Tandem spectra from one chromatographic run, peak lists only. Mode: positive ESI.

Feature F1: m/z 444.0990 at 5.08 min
m/z 200.039 (I 0.24)
m/z 217.087 (I 0.39)
m/z 218.092 (I 0.21)
m/z 243.109 (I 0.67)
m/z 284.140 (I 0.44)
m/z 292.070 (I 0.38)
m/z 293.072 (I 0.21)
m/z 310.100 (I 1.00)
m/z 311.085 (I 0.44)
m/z 312.125 (I 0.23)
m/z 328.113 (I 0.23)
m/z 329.105 (I 0.32)
m/z 374.074 (I 0.23)
m/z 432.176 (I 0.45)

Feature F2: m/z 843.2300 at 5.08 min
m/z 106.066 (I 0.06)
m/z 243.101 (I 0.46)
m/z 244.105 (I 0.09)
m/z 284.139 (I 0.52)
m/z 285.141 (I 0.08)
m/z 288.121 (I 0.18)
m/z 312.134 (I 1.00)
m/z 313.137 (I 0.13)
m/z 340.128 (I 0.18)
m/z 376.152 (I 0.16)
m/z 422.158 (I 0.37)
m/z 423.161 (I 0.10)
m/z 425.217 (I 0.79)
m/z 426.220 (I 0.17)

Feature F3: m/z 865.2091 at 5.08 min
m/z 284.138 (I 0.03)
m/z 310.103 (I 0.04)
m/z 311.088 (I 0.02)
m/z 312.132 (I 0.05)
m/z 328.114 (I 0.03)
m/z 425.216 (I 0.05)
m/z 444.141 (I 0.31)
m/z 445.144 (I 0.11)
m/z 447.201 (I 1.00)
m/z 448.201 (I 0.16)

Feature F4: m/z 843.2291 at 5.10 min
m/z 132.079 (I 0.07)
m/z 243.101 (I 0.37)
m/z 244.104 (I 0.08)
m/z 284.138 (I 0.43)
m/z 285.141 (I 0.08)
m/z 288.121 (I 0.12)
m/z 312.134 (I 1.00)
m/z 313.138 (I 0.11)
m/z 340.128 (I 0.15)
m/z 376.152 (I 0.16)
m/z 422.158 (I 0.36)
m/z 423.161 (I 0.07)
m/z 425.217 (I 0.72)
m/z 426.219 (I 0.12)

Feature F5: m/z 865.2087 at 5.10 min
m/z 284.137 (I 0.02)
m/z 310.105 (I 0.05)
m/z 311.096 (I 0.02)
m/z 312.132 (I 0.07)
m/z 328.113 (I 0.05)
m/z 422.158 (I 0.03)
m/z 425.220 (I 0.05)
m/z 444.140 (I 0.43)
m/z 445.144 (I 0.11)
m/z 447.200 (I 1.00)
m/z 448.202 (I 0.14)
m/z 656.298 (I 0.02)

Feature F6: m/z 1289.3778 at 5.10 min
m/z 310.103 (I 0.04)
m/z 328.119 (I 0.03)
m/z 425.223 (I 0.02)
m/z 444.141 (I 0.76)
m/z 445.143 (I 0.20)
m/z 446.143 (I 0.06)
m/z 447.200 (I 1.00)
m/z 448.202 (I 0.25)
m/z 449.206 (I 0.04)

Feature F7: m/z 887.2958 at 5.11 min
m/z 251.045 (I 0.06)
m/z 261.049 (I 0.47)
m/z 262.053 (I 0.12)
m/z 447.201 (I 0.07)
m/z 448.201 (I 0.07)
m/z 463.172 (I 0.44)
m/z 464.171 (I 0.07)
m/z 465.168 (I 0.10)
m/z 465.888 (I 0.07)
m/z 466.122 (I 1.00)
m/z 467.127 (I 0.34)
m/z 482.167 (I 0.06)
m/z 499.187 (I 0.09)
m/z 672.730 (I 0.06)

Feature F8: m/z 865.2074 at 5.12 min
m/z 310.104 (I 0.07)
m/z 311.084 (I 0.05)
m/z 312.097 (I 0.03)
m/z 312.133 (I 0.03)
m/z 328.111 (I 0.06)
m/z 329.107 (I 0.03)
m/z 425.218 (I 0.06)
m/z 444.141 (I 0.53)
m/z 445.143 (I 0.13)
m/z 445.202 (I 0.03)
m/z 446.141 (I 0.04)
m/z 447.200 (I 1.00)
m/z 448.202 (I 0.17)
m/z 499.186 (I 0.03)

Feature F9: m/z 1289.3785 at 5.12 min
m/z 132.085 (I 0.04)
m/z 246.245 (I 0.04)
m/z 328.116 (I 0.05)
m/z 401.986 (I 0.04)
m/z 425.213 (I 0.05)
m/z 426.229 (I 0.05)
m/z 443.308 (I 0.05)
m/z 444.139 (I 0.83)
m/z 445.143 (I 0.29)
m/z 446.144 (I 0.06)
m/z 447.200 (I 1.00)
m/z 448.201 (I 0.32)
m/z 449.197 (I 0.06)
m/z 466.115 (I 0.10)

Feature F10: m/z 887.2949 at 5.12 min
m/z 196.035 (I 0.13)
m/z 261.049 (I 0.69)
m/z 262.052 (I 0.13)
m/z 421.085 (I 0.11)
m/z 447.200 (I 0.30)
m/z 456.273 (I 0.08)
m/z 461.218 (I 0.12)
m/z 463.172 (I 0.54)
m/z 464.175 (I 0.36)
m/z 465.175 (I 0.10)
m/z 466.123 (I 1.00)
m/z 467.123 (I 0.24)
m/z 672.689 (I 0.09)
m/z 885.308 (I 0.09)

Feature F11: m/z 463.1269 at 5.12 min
m/z 150.020 (I 0.32)
m/z 174.089 (I 0.32)
m/z 179.046 (I 0.35)
m/z 217.086 (I 0.56)
m/z 225.100 (I 0.34)
m/z 237.085 (I 0.38)
m/z 243.107 (I 0.41)
m/z 247.077 (I 0.34)
m/z 249.076 (I 0.39)
m/z 257.047 (I 0.35)
m/z 259.103 (I 0.38)
m/z 261.049 (I 1.00)
m/z 363.090 (I 0.34)
m/z 375.142 (I 0.40)

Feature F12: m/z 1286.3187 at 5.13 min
m/z 244.105 (I 0.09)
m/z 377.168 (I 0.09)
m/z 407.021 (I 0.10)
m/z 424.403 (I 0.11)
m/z 443.949 (I 0.13)
m/z 444.141 (I 1.00)
m/z 445.140 (I 0.38)
m/z 447.199 (I 0.68)
m/z 448.200 (I 0.21)
m/z 466.113 (I 0.12)
m/z 673.107 (I 0.10)
m/z 765.442 (I 0.12)
m/z 868.735 (I 0.11)
m/z 937.609 (I 0.12)

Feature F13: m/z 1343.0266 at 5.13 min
m/z 243.095 (I 0.27)
m/z 422.162 (I 0.53)
m/z 426.829 (I 0.27)
m/z 447.198 (I 0.47)
m/z 466.112 (I 0.51)
m/z 466.185 (I 0.29)
m/z 521.101 (I 0.28)
m/z 530.103 (I 0.27)
m/z 922.010 (I 1.00)
m/z 922.104 (I 0.27)
m/z 923.009 (I 0.43)
m/z 1174.809 (I 0.27)
m/z 1223.487 (I 0.25)
m/z 1239.802 (I 0.26)

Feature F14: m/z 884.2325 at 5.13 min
m/z 261.051 (I 0.59)
m/z 272.161 (I 0.32)
m/z 281.795 (I 0.29)
m/z 447.197 (I 0.37)
m/z 448.275 (I 0.28)
m/z 455.109 (I 0.33)
m/z 461.115 (I 0.40)
m/z 463.172 (I 0.90)
m/z 466.121 (I 1.00)
m/z 467.124 (I 0.37)
m/z 481.176 (I 0.34)
m/z 499.188 (I 0.59)
m/z 513.173 (I 0.33)
m/z 723.184 (I 0.29)

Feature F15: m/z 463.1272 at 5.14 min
m/z 134.073 (I 0.57)
m/z 148.057 (I 0.49)
m/z 168.050 (I 0.65)
m/z 217.082 (I 1.00)
m/z 218.047 (I 0.44)
m/z 243.102 (I 0.49)
m/z 244.126 (I 0.59)
m/z 261.051 (I 0.97)
m/z 264.144 (I 0.46)
m/z 289.237 (I 0.71)
m/z 293.069 (I 0.49)
m/z 296.868 (I 0.48)
m/z 349.133 (I 0.52)
m/z 413.115 (I 0.56)

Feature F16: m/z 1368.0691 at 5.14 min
m/z 261.047 (I 0.10)
m/z 328.108 (I 0.14)
m/z 346.272 (I 0.11)
m/z 444.134 (I 0.15)
m/z 447.198 (I 1.00)
m/z 448.203 (I 0.46)
m/z 450.204 (I 0.10)
m/z 466.124 (I 0.09)
m/z 467.118 (I 0.10)
m/z 556.861 (I 0.10)
m/z 746.255 (I 0.09)
m/z 793.113 (I 0.12)
m/z 886.469 (I 0.12)
m/z 1078.044 (I 0.10)

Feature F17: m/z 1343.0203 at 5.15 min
m/z 376.168 (I 0.53)
m/z 443.933 (I 0.30)
m/z 447.202 (I 0.61)
m/z 466.133 (I 0.48)
m/z 470.154 (I 0.30)
m/z 551.100 (I 0.37)
m/z 598.088 (I 0.29)
m/z 694.674 (I 0.29)
m/z 749.973 (I 0.29)
m/z 761.549 (I 0.35)
m/z 921.994 (I 1.00)
m/z 922.034 (I 0.58)
m/z 936.830 (I 0.32)
m/z 1212.459 (I 0.29)

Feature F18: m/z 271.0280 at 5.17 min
m/z 125.008 (I 0.51)
m/z 137.058 (I 0.67)
m/z 145.005 (I 0.69)
m/z 149.035 (I 0.71)
m/z 176.044 (I 0.71)
m/z 179.790 (I 0.57)
m/z 187.078 (I 0.57)
m/z 188.076 (I 0.61)
m/z 203.066 (I 0.54)
m/z 204.070 (I 1.00)
m/z 208.038 (I 0.64)
m/z 211.164 (I 0.79)
m/z 216.182 (I 0.61)
m/z 241.123 (I 0.94)

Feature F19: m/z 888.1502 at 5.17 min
m/z 154.042 (I 0.19)
m/z 156.040 (I 0.09)
m/z 166.041 (I 0.20)
m/z 168.038 (I 0.09)
m/z 205.085 (I 0.08)
m/z 217.086 (I 0.21)
m/z 218.086 (I 0.06)
m/z 245.080 (I 0.26)
m/z 246.086 (I 0.06)
m/z 398.110 (I 0.13)
m/z 444.119 (I 1.00)
m/z 445.122 (I 0.36)
m/z 446.117 (I 0.41)
m/z 447.119 (I 0.05)

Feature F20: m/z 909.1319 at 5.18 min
m/z 246.089 (I 0.04)
m/z 289.209 (I 0.03)
m/z 429.353 (I 0.03)
m/z 440.668 (I 0.04)
m/z 444.122 (I 0.03)
m/z 445.137 (I 0.05)
m/z 446.114 (I 0.04)
m/z 466.103 (I 1.00)
m/z 467.103 (I 0.18)
m/z 468.038 (I 0.04)
m/z 468.102 (I 0.24)
m/z 469.105 (I 0.07)
m/z 488.083 (I 0.05)
m/z 540.213 (I 0.03)

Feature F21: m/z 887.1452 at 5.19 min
m/z 154.042 (I 0.15)
m/z 166.041 (I 0.11)
m/z 177.053 (I 0.04)
m/z 189.090 (I 0.06)
m/z 205.085 (I 0.07)
m/z 212.046 (I 0.04)
m/z 217.086 (I 0.28)
m/z 245.081 (I 0.21)
m/z 246.084 (I 0.05)
m/z 398.114 (I 0.05)
m/z 444.121 (I 1.00)
m/z 445.123 (I 0.20)
m/z 446.118 (I 0.29)
m/z 447.121 (I 0.05)

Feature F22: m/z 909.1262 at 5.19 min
m/z 166.040 (I 0.05)
m/z 197.036 (I 0.03)
m/z 217.087 (I 0.04)
m/z 263.068 (I 0.04)
m/z 285.069 (I 0.06)
m/z 444.117 (I 0.11)
m/z 445.126 (I 0.04)
m/z 446.118 (I 0.05)
m/z 447.120 (I 0.04)
m/z 466.102 (I 1.00)
m/z 467.104 (I 0.35)
m/z 468.101 (I 0.35)
m/z 469.101 (I 0.07)
m/z 500.100 (I 0.04)

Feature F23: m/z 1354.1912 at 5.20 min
m/z 444.115 (I 0.06)
m/z 445.121 (I 0.03)
m/z 446.118 (I 0.04)
m/z 466.101 (I 1.00)
m/z 466.168 (I 0.02)
m/z 467.106 (I 0.32)
m/z 468.098 (I 0.34)
m/z 469.110 (I 0.06)
m/z 518.079 (I 0.02)
m/z 631.576 (I 0.02)
m/z 925.177 (I 0.02)
m/z 1301.350 (I 0.02)

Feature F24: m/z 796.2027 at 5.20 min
m/z 151.927 (I 0.10)
m/z 285.072 (I 0.10)
m/z 317.890 (I 0.15)
m/z 345.051 (I 0.12)
m/z 353.170 (I 1.00)
m/z 354.175 (I 0.23)
m/z 355.181 (I 0.22)
m/z 375.331 (I 0.10)
m/z 387.142 (I 0.13)
m/z 466.030 (I 0.11)
m/z 466.108 (I 0.22)
m/z 613.246 (I 0.11)
m/z 710.297 (I 0.10)
m/z 754.580 (I 0.11)

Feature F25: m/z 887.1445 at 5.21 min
m/z 154.041 (I 0.23)
m/z 156.040 (I 0.10)
m/z 166.042 (I 0.15)
m/z 177.053 (I 0.07)
m/z 189.092 (I 0.13)
m/z 205.085 (I 0.12)
m/z 217.084 (I 0.44)
m/z 245.080 (I 0.22)
m/z 246.085 (I 0.08)
m/z 398.115 (I 0.07)
m/z 444.121 (I 1.00)
m/z 445.123 (I 0.43)
m/z 446.118 (I 0.33)
m/z 447.125 (I 0.10)

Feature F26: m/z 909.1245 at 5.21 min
m/z 205.089 (I 0.05)
m/z 284.273 (I 0.05)
m/z 320.076 (I 0.05)
m/z 444.127 (I 0.12)
m/z 445.126 (I 0.11)
m/z 445.188 (I 0.07)
m/z 447.201 (I 0.05)
m/z 455.904 (I 0.05)
m/z 466.100 (I 1.00)
m/z 466.469 (I 0.05)
m/z 467.108 (I 0.29)
m/z 468.099 (I 0.40)
m/z 469.103 (I 0.15)
m/z 502.076 (I 0.08)

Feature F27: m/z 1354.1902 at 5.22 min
m/z 106.952 (I 0.14)
m/z 148.974 (I 0.13)
m/z 285.079 (I 0.15)
m/z 444.122 (I 0.15)
m/z 463.923 (I 0.13)
m/z 466.102 (I 1.00)
m/z 467.101 (I 0.26)
m/z 468.098 (I 0.19)
m/z 469.103 (I 0.16)
m/z 595.293 (I 0.11)
m/z 1048.519 (I 0.11)
m/z 1081.255 (I 0.12)
m/z 1098.145 (I 0.11)
m/z 1128.076 (I 0.11)

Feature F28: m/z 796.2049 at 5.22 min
m/z 189.038 (I 0.32)
m/z 217.120 (I 0.29)
m/z 254.245 (I 0.29)
m/z 260.146 (I 0.30)
m/z 291.156 (I 0.24)
m/z 309.113 (I 0.27)
m/z 353.174 (I 1.00)
m/z 355.178 (I 0.44)
m/z 375.115 (I 0.25)
m/z 482.075 (I 0.37)
m/z 488.083 (I 0.39)
m/z 502.254 (I 0.26)
m/z 548.371 (I 0.24)
m/z 701.193 (I 0.28)

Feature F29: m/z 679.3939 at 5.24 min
m/z 129.113 (I 0.81)
m/z 316.968 (I 0.98)
m/z 374.233 (I 0.79)
m/z 378.259 (I 0.91)
m/z 437.945 (I 0.89)
m/z 443.694 (I 0.74)
m/z 459.020 (I 0.74)
m/z 492.164 (I 1.00)
m/z 500.948 (I 0.70)
m/z 587.414 (I 0.74)
m/z 590.114 (I 0.72)
m/z 597.957 (I 0.79)
m/z 621.405 (I 0.96)
m/z 659.700 (I 0.96)

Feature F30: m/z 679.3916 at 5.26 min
m/z 145.017 (I 0.60)
m/z 177.066 (I 0.52)
m/z 183.074 (I 0.58)
m/z 218.927 (I 0.51)
m/z 218.956 (I 0.74)
m/z 290.046 (I 0.46)
m/z 292.206 (I 0.53)
m/z 301.100 (I 0.58)
m/z 373.060 (I 0.54)
m/z 442.006 (I 0.51)
m/z 565.121 (I 1.00)
m/z 565.299 (I 0.69)
m/z 569.485 (I 0.49)
m/z 603.380 (I 0.55)

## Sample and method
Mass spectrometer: maXis
Method: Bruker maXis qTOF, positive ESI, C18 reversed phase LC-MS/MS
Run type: standard
Material: natural product library compound MLS000736497
Study: NIH Natural Products Library
